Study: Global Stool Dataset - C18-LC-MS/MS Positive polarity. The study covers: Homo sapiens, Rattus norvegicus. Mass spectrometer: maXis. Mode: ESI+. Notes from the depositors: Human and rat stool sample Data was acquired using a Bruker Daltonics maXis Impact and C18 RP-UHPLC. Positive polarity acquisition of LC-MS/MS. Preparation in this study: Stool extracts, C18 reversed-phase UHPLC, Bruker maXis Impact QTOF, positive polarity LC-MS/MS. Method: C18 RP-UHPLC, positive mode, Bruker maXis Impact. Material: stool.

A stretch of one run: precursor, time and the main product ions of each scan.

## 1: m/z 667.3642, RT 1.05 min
166.123|30
238.140|10
250.142|20
262.144|15
280.153|17
284.268|12
298.161|27
299.166|15
316.175|470
317.177|81
318.182|16
334.143|13
334.185|999
335.190|160
336.188|21

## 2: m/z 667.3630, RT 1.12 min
82.958|12
96.068|11
120.082|11
136.850|14
154.147|11
166.120|46
172.133|31
213.886|13
245.100|11
246.001|11
250.140|13
262.141|25
274.097|11
280.154|14
290.011|11
295.093|15
298.164|33
314.959|12
316.175|413
316.228|11
317.178|68
318.181|13
333.344|12
334.186|999
335.191|193
336.102|14
336.189|42
460.210|14

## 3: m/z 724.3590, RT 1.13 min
126.052|334
166.129|148
194.120|162
204.087|366
227.174|128
228.176|112
230.141|273
277.195|131
305.193|118
307.200|154
316.170|296
324.153|126
329.173|112
334.187|999
335.185|153
354.161|125
355.184|156
381.206|135
391.204|293
391.245|120
449.227|197
450.220|112
492.116|135
573.288|110
575.269|162
640.317|164
641.317|115
670.328|217

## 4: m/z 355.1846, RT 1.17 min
46.940|20
89.081|26
95.084|31
109.102|62
112.050|20
119.084|58
125.073|22
128.105|18
136.113|36
137.062|21
137.096|270
138.097|27
139.986|20
154.122|554
155.105|73
155.125|60
156.114|29
172.132|999
173.135|214
174.141|29
175.082|18
180.187|20
236.118|27
244.115|19
270.095|23
283.120|21
320.151|26
322.184|19

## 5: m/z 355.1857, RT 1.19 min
84.065|18
95.084|19
109.101|24
113.067|20
119.085|38
120.079|23
126.059|19
136.077|26
136.113|24
137.095|162
138.098|25
143.030|23
146.057|22
154.122|450
155.105|45
155.128|62
157.135|17
172.133|999
173.135|129
174.137|32
175.116|26
176.109|18
187.114|17
224.101|17
236.115|22
236.136|21
320.146|20
339.162|24

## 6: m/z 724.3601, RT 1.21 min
126.052|222
138.053|168
204.085|226
212.136|168
215.141|162
230.136|183
248.146|197
277.195|250
298.070|176
305.180|176
307.197|281
316.175|433
317.180|248
334.186|999
335.192|287
342.203|191
348.162|172
391.214|291
420.207|240
437.240|232
449.245|166
450.229|301
467.246|168
640.319|197
653.315|226
670.319|224
671.339|205
680.212|170

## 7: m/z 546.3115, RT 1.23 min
58.009|29
100.886|29
136.078|30
137.094|106
138.095|69
146.060|28
154.122|447
155.122|86
156.081|38
172.132|999
173.082|38
173.137|78
175.137|36
186.056|33
216.095|29
242.063|28
242.199|32
254.146|37
285.068|35
300.089|29
301.163|37
308.114|30
310.126|30
347.192|32
348.097|30
377.113|34
419.137|36
429.146|32

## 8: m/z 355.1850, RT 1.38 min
91.056|39
109.104|59
120.085|45
127.086|47
137.096|257
138.098|71
143.031|61
147.042|71
154.122|618
155.126|41
156.068|45
156.107|36
166.089|41
172.133|999
173.136|92
185.105|40
194.024|38
194.112|72
202.080|77
203.980|43
230.991|38
236.120|37
249.131|36
264.719|43
279.171|37
320.149|41
331.214|65
338.157|43

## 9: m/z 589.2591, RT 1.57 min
126.058|92
153.064|92
198.088|150
202.116|103
210.090|133
216.126|104
230.116|237
246.111|133
264.125|135
265.152|269
266.155|104
302.135|121
309.160|94
325.170|92
328.027|116
341.145|103
343.164|999
344.171|139
355.167|193
366.206|97
373.176|273
374.180|137
391.184|191
392.188|236
403.157|97
409.191|240
410.199|100
553.227|115

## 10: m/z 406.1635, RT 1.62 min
116.070|172
158.077|100
164.106|158
166.121|114
181.049|154
189.087|999
190.088|219
194.112|131
197.034|107
218.054|99
226.112|104
227.051|95
230.099|181
230.138|234
235.097|115
244.118|397
245.108|124
260.095|121
262.128|285
308.165|94
309.177|93
312.199|113
323.153|94
323.195|103
369.165|106
371.216|259
372.217|98
383.236|99

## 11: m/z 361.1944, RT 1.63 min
49.021|84
98.095|75
116.072|112
120.082|127
135.077|147
141.966|81
166.116|88
167.049|76
170.084|140
180.103|81
182.114|140
186.110|117
196.135|77
200.127|999
202.141|82
211.079|89
218.139|155
221.127|88
229.083|98
233.776|88
241.023|100
241.158|96
251.925|84
263.092|87
271.129|84
307.161|113
325.178|102
343.190|122

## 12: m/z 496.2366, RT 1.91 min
56.027|66
111.058|69
115.037|82
127.040|90
147.109|79
154.124|77
166.123|210
167.123|91
191.105|186
192.062|76
196.135|79
212.077|67
250.140|133
262.145|91
270.120|93
280.151|116
281.156|64
297.149|82
298.163|403
316.175|999
317.175|135
331.115|62
334.186|250
348.119|70
348.157|119
478.228|285
479.229|116
496.231|186

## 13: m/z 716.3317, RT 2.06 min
117.071|172
126.058|165
138.055|346
143.070|230
144.064|203
180.035|179
204.082|221
207.071|170
231.122|185
250.144|199
256.095|300
275.097|239
291.125|159
298.166|266
316.173|999
317.181|174
318.186|217
323.198|266
399.121|246
424.085|181
442.015|190
478.229|322
479.230|179
486.191|174
698.313|367
698.386|177
699.293|168
716.335|375

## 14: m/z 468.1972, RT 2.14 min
100.986|401
110.068|471
113.967|332
136.075|790
140.067|462
141.066|358
152.074|336
167.101|358
178.128|349
184.015|310
184.095|388
188.069|999
193.955|323
195.111|371
205.092|401
210.075|397
212.062|358
237.132|532
245.093|427
264.128|450
270.125|327
292.039|327
298.158|388
317.238|310
384.152|476
416.651|323
434.210|340
468.191|415

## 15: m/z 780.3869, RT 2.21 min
110.068|139
138.054|147
163.060|91
168.064|94
188.079|90
204.084|96
209.088|112
213.115|94
225.099|100
227.104|210
228.101|95
235.123|91
243.110|170
245.109|127
322.142|182
326.173|119
332.169|151
340.159|222
344.181|180
419.201|132
437.212|999
437.278|152
438.214|546
439.215|155
525.110|91
622.030|98
762.364|94
780.383|694

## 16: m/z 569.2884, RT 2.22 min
164.105|163
165.106|98
175.108|87
178.122|93
189.085|104
194.117|87
196.128|164
201.127|89
209.090|112
210.114|160
212.125|101
230.136|101
240.129|103
245.183|158
250.142|231
265.155|94
268.158|82
277.191|127
286.161|145
304.168|93
323.196|999
324.196|221
353.207|184
354.202|139
371.215|252
389.217|87
418.213|114
550.245|98

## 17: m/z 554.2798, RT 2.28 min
127.040|122
131.088|75
143.071|91
166.121|269
168.058|83
196.130|107
219.991|80
236.930|75
250.151|82
252.096|102
255.125|77
262.147|199
274.091|121
280.156|160
281.157|84
292.105|96
296.113|89
298.165|289
299.162|86
315.115|74
316.174|999
317.176|289
355.185|94
470.213|81
518.261|77
536.269|286
537.271|85
538.279|102

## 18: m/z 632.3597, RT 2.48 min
138.062|82
180.103|53
189.090|67
239.149|144
240.147|67
263.140|58
275.094|62
279.127|59
300.173|66
317.177|68
321.093|71
322.145|60
347.175|50
376.192|51
390.138|59
400.191|58
400.224|50
418.231|63
470.311|177
471.309|110
512.318|224
513.323|83
517.299|62
578.323|57
596.341|187
597.348|127
614.351|106
632.360|999

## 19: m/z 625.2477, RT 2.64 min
125.992|25
191.104|227
191.959|24
192.102|29
247.933|25
263.138|24
274.931|29
287.160|99
287.947|46
289.941|35
290.923|26
291.939|24
311.953|25
331.957|46
393.972|30
395.964|28
413.977|40
449.215|33
455.986|57
475.994|87
477.989|126
540.006|123
541.014|40
558.018|77
607.242|23
622.029|999
623.031|463
625.245|45

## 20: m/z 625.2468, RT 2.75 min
191.103|152
245.935|22
269.938|25
287.162|47
287.945|18
290.938|18
317.139|20
329.959|30
331.954|38
332.957|25
351.961|24
393.969|65
413.975|26
415.969|38
416.973|21
449.214|26
455.988|51
475.991|38
477.987|57
478.991|32
540.005|130
541.010|69
558.015|63
559.023|22
622.029|999
623.030|371
623.123|26
625.244|32

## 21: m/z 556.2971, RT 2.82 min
116.069|130
145.050|42
154.122|58
166.120|73
173.130|42
200.137|147
203.124|49
209.091|217
213.123|999
214.127|131
227.101|329
228.102|58
228.135|43
230.115|67
231.133|41
245.112|89
250.142|70
264.126|44
283.106|51
298.174|75
316.175|220
317.174|50
326.168|64
327.163|42
473.197|40
536.270|59
537.274|41
554.278|40

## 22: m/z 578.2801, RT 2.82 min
130.063|56
138.056|82
140.069|58
184.070|72
207.110|57
217.120|60
230.136|62
235.109|107
255.070|74
263.135|59
267.100|88
279.134|64
281.147|59
283.134|62
287.054|62
294.143|68
309.143|70
315.143|87
327.161|54
338.166|145
353.140|65
378.205|58
384.173|88
437.205|109
481.228|166
534.249|121
535.261|72
578.280|999

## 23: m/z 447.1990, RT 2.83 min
98.062|126
120.080|288
155.116|169
180.103|136
181.048|179
191.104|999
200.138|225
203.074|177
203.103|238
215.107|140
221.123|155
233.116|346
250.136|133
257.114|139
258.099|137
261.117|148
283.123|139
300.159|129
301.144|525
319.148|287
343.149|134
363.195|153
366.198|213
407.701|132
411.183|224
411.205|191
429.184|437
447.195|249

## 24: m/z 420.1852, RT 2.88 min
120.078|237
136.076|211
138.128|332
154.120|212
161.061|134
176.103|132
185.100|144
189.069|144
191.103|298
196.132|148
199.099|121
199.177|147
201.122|122
208.131|144
226.107|208
230.085|127
230.138|139
242.110|123
244.119|290
256.154|147
262.141|999
262.182|182
263.143|193
264.119|195
272.066|118
305.138|172
316.099|130
402.172|249

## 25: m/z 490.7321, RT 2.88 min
116.070|572
120.082|609
129.103|338
130.066|342
130.085|393
136.075|297
143.117|329
147.108|266
150.088|334
159.092|434
160.091|340
170.082|273
212.125|275
213.122|301
216.123|999
217.131|519
221.128|395
230.140|521
231.097|331
234.134|288
244.127|439
245.124|301
263.174|366
316.159|308
333.194|364
337.163|316
341.175|419
454.248|275

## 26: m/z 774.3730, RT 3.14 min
126.056|77
127.040|99
138.055|89
143.069|142
166.121|133
168.060|59
169.067|66
184.132|58
185.079|81
203.094|61
204.088|153
244.128|67
250.142|153
280.154|139
298.164|192
302.160|70
316.175|999
317.179|168
318.175|81
334.189|129
354.178|72
386.093|75
478.231|60
500.190|63
536.263|142
756.362|225
758.372|106
774.378|161

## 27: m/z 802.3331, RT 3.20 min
138.054|41
145.050|47
154.122|343
155.127|58
166.121|172
168.064|39
196.133|488
197.136|115
204.084|56
220.133|115
221.139|42
232.129|66
250.144|400
251.145|118
262.144|177
263.151|47
280.153|245
281.158|70
298.164|638
299.167|88
316.174|999
317.178|259
318.182|39
442.208|85
460.218|134
461.219|38
478.229|147
479.227|40

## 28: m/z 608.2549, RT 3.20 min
127.088|74
136.076|106
155.081|87
183.078|76
188.072|77
195.077|132
205.063|193
205.096|258
223.071|174
224.082|90
225.090|107
228.103|88
230.138|92
235.110|96
245.112|182
250.137|103
253.083|150
271.062|106
289.099|92
302.150|999
303.151|199
307.201|77
320.125|104
343.164|91
437.185|122
524.213|185
525.211|187
536.216|104

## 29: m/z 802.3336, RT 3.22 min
145.048|36
154.122|299
155.124|32
166.122|168
167.126|29
196.133|488
197.139|102
204.087|34
220.132|195
221.136|52
232.129|39
247.087|27
250.144|223
251.145|81
262.142|150
263.142|29
280.153|210
281.153|48
298.166|426
299.166|59
316.176|999
317.179|137
318.177|42
442.207|28
460.219|129
461.218|44
478.226|156
479.228|42

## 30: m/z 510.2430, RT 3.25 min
101.069|297
110.070|446
116.068|229
129.066|287
152.108|163
159.090|297
169.136|166
183.121|178
197.127|202
199.074|207
213.124|999
214.124|316
214.155|296
217.079|519
225.098|164
235.084|200
240.099|176
245.077|518
262.101|233
302.157|198
304.137|478
305.154|164
308.144|198
322.150|393
331.189|161
350.143|218
350.178|241
373.132|311

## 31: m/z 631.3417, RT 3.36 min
109.029|19
121.027|18
154.122|413
155.125|36
156.134|19
166.123|150
167.125|19
173.128|19
196.133|798
197.136|98
213.126|21
220.133|227
221.134|47
229.149|24
232.129|34
238.144|23
250.144|119
251.147|29
262.144|169
263.144|28
280.154|175
281.156|24
298.164|181
299.165|50
316.174|999
317.177|149
318.179|26
338.156|24

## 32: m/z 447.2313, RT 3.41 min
97.028|49
120.081|44
126.055|44
130.063|42
154.122|152
166.121|221
176.072|41
196.132|76
208.131|118
220.137|48
232.136|41
249.159|55
250.142|999
251.146|137
258.097|72
262.140|64
268.152|95
269.155|44
271.059|144
273.158|39
280.155|42
316.172|46
327.171|58
339.164|39
345.180|73
357.177|104
393.201|134
411.217|64

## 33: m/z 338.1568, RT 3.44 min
98.975|104
102.058|85
110.071|126
112.085|93
118.110|91
120.079|156
130.048|258
145.024|72
147.045|72
152.073|71
159.095|167
166.100|99
166.124|128
167.088|103
186.093|77
193.045|92
194.117|84
195.144|73
201.010|81
205.089|75
213.125|74
225.150|113
234.153|77
239.148|109
252.149|77
261.174|85
288.102|97
338.157|999

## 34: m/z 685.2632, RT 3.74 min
154.125|197
166.121|254
167.127|125
196.130|121
213.122|460
214.120|132
226.118|220
250.143|436
255.147|120
258.109|119
268.155|311
269.156|109
280.065|152
298.161|210
299.174|107
338.160|282
340.088|284
370.094|218
388.103|209
433.178|196
434.183|120
457.246|142
471.242|108
503.203|149
504.192|227
505.200|999
506.203|317
595.236|140

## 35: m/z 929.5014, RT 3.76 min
201.070|51
215.119|130
217.076|43
243.111|66
257.137|80
260.140|177
261.144|45
262.141|66
280.153|58
298.163|242
302.162|385
303.162|45
399.171|90
452.188|50
452.680|43
454.204|53
465.243|46
480.228|161
481.229|55
498.235|123
611.320|179
612.328|60
628.347|121
629.350|52
765.404|95
766.405|69
912.478|58
929.503|999

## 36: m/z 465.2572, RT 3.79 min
110.071|81
138.066|56
156.048|692
157.051|46
160.112|41
171.113|84
173.075|246
173.129|77
181.097|152
187.123|193
199.108|123
201.069|148
201.122|49
215.118|999
216.121|119
243.112|240
244.114|41
257.140|264
258.141|49
260.139|411
261.144|91
280.165|94
285.134|72
298.123|77
298.176|81
302.161|215
381.159|40
411.262|40

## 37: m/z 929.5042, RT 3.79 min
156.047|60
201.071|68
215.119|164
243.114|110
257.141|134
260.138|298
280.160|61
285.132|76
298.167|90
302.161|345
303.163|69
319.189|37
338.153|49
381.161|95
395.230|42
399.171|56
428.287|47
480.227|96
481.233|54
489.225|39
498.238|101
499.242|37
611.319|145
612.327|52
628.352|110
629.351|60
765.407|88
929.503|999

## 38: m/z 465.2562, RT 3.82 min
110.071|93
138.065|75
156.048|691
157.050|44
160.112|47
171.112|94
173.074|265
173.128|81
181.097|184
187.122|219
188.126|44
195.112|42
199.108|145
201.068|147
201.123|56
215.118|999
216.120|177
243.112|194
257.140|306
260.139|429
261.141|65
278.148|43
280.165|101
285.133|97
298.120|72
298.175|115
302.161|198
413.750|46

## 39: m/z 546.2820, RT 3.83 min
138.065|107
156.048|237
173.127|102
181.097|123
183.058|147
184.041|89
187.123|157
199.108|135
202.055|215
211.054|104
215.117|999
216.122|175
220.063|106
243.112|271
251.085|406
257.139|330
260.139|692
261.141|115
263.087|162
279.079|88
280.166|133
281.096|185
285.134|84
291.079|94
298.175|140
299.104|222
302.161|421
428.285|90

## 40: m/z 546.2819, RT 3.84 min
138.067|88
156.047|202
166.033|119
181.097|94
183.059|142
184.040|78
187.122|201
199.107|115
202.052|83
211.053|89
215.117|999
216.120|159
220.063|112
243.111|246
251.084|292
257.140|289
260.139|608
261.143|110
263.085|101
279.079|87
280.164|134
281.096|148
298.176|105
299.104|277
302.160|291
303.164|93
319.190|95
428.287|92

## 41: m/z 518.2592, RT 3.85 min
97.026|118
147.075|148
151.073|116
154.123|300
159.113|112
164.108|114
166.122|726
167.126|124
168.067|130
175.120|123
187.110|115
201.119|112
212.130|112
226.113|129
228.179|112
229.150|112
230.140|217
233.148|183
234.150|120
244.129|165
250.143|321
251.143|166
262.143|999
263.144|435
268.177|130
280.152|359
298.163|164
355.137|106

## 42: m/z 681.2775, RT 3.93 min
140.069|59
154.123|86
166.122|98
167.126|33
204.066|107
206.082|96
213.123|122
226.118|63
250.143|230
251.146|47
259.107|170
262.141|71
268.154|278
269.156|70
283.105|29
286.162|29
298.168|41
301.118|594
302.122|124
313.119|64
319.129|999
320.133|146
323.170|31
337.139|137
338.144|37
345.145|131
352.137|34
508.168|33

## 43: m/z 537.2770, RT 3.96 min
120.081|239
145.029|256
146.036|188
154.125|249
165.110|154
166.121|303
177.055|999
181.099|161
183.058|160
199.075|203
211.140|157
215.117|290
223.163|158
235.107|165
245.130|153
248.100|178
248.141|211
250.142|190
255.064|268
257.137|172
260.137|201
262.146|298
263.146|336
280.159|184
295.144|244
298.169|372
299.169|159
338.156|381

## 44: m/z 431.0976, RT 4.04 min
123.045|19
130.083|24
141.019|27
146.119|21
151.110|17
159.092|20
169.122|20
183.107|19
199.077|26
201.125|26
211.137|19
227.068|27
250.143|26
253.144|35
255.065|999
256.068|162
257.073|28
279.064|21
283.061|107
284.064|23
297.077|44
309.076|27
313.073|116
314.073|28
337.070|25
349.066|30
397.092|30
419.253|20

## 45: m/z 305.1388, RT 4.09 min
110.973|396
136.074|467
137.095|265
138.126|510
150.055|975
153.105|319
154.122|761
166.124|999
169.137|297
192.068|255
208.135|515
228.089|370
232.139|323
238.070|440
248.097|284
248.124|792
250.142|384
251.115|241
254.121|311
257.123|394
264.090|301
266.120|287
272.121|333
282.099|486
288.087|299
288.107|360
294.099|253
300.106|423

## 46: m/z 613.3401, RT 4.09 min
116.070|93
129.064|93
129.101|99
136.079|122
187.104|94
226.139|103
229.110|94
248.151|89
260.125|95
261.149|92
268.155|239
269.156|87
271.060|184
272.064|229
273.069|125
274.156|105
308.146|161
325.174|99
327.125|118
327.177|94
354.195|89
495.194|87
548.233|109
592.291|96
592.382|143
593.382|134
611.327|99
613.340|999

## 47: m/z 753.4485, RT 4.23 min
133.086|999
134.086|98
135.107|86
145.084|107
171.105|86
173.128|159
177.056|148
177.112|434
178.123|111
183.148|98
201.121|93
207.066|162
221.138|152
233.133|135
263.126|112
268.159|145
282.096|107
282.186|122
300.147|189
306.142|109
308.148|118
312.159|111
321.194|107
330.185|89
465.206|114
506.150|90
519.138|88
556.213|97

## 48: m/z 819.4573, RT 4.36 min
79.028|24
110.069|21
130.084|37
138.058|23
144.078|22
177.056|30
189.133|22
204.091|28
213.123|32
217.146|24
226.124|22
229.157|33
266.161|39
275.101|27
292.125|22
301.157|21
301.164|34
334.159|28
419.245|23
424.201|26
452.229|24
455.240|22
537.703|21
591.165|22
621.638|21
639.231|24
816.394|30
819.457|999

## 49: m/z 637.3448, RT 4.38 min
150.090|97
175.039|130
180.103|112
182.118|66
198.113|126
207.064|229
210.091|76
216.123|358
217.127|87
229.154|999
230.158|187
234.133|186
246.113|226
264.121|136
297.162|370
299.174|218
325.154|253
326.160|67
327.172|205
328.172|78
345.179|352
355.163|248
363.191|204
373.174|167
381.199|76
391.185|79
553.298|93
583.315|76

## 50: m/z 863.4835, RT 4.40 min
102.064|11
120.084|7
133.083|17
134.087|10
135.087|8
143.112|8
177.052|11
177.111|18
178.119|16
181.053|12
204.086|9
207.063|10
213.129|9
221.137|11
255.062|12
263.135|9
264.142|10
274.091|9
330.250|8
342.210|10
376.185|17
482.215|8
843.499|8
852.763|10
859.524|8
860.537|11
861.433|8
863.483|999

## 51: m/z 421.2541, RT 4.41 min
110.072|44
111.073|39
120.078|53
122.060|155
133.060|37
133.085|354
134.088|53
136.075|52
138.096|74
145.051|39
145.084|58
154.121|65
159.100|36
162.092|42
165.054|36
166.123|47
175.094|36
177.113|126
179.097|97
180.101|999
181.103|99
189.104|46
191.079|38
208.132|41
247.050|49
301.157|314
302.160|107
303.168|57
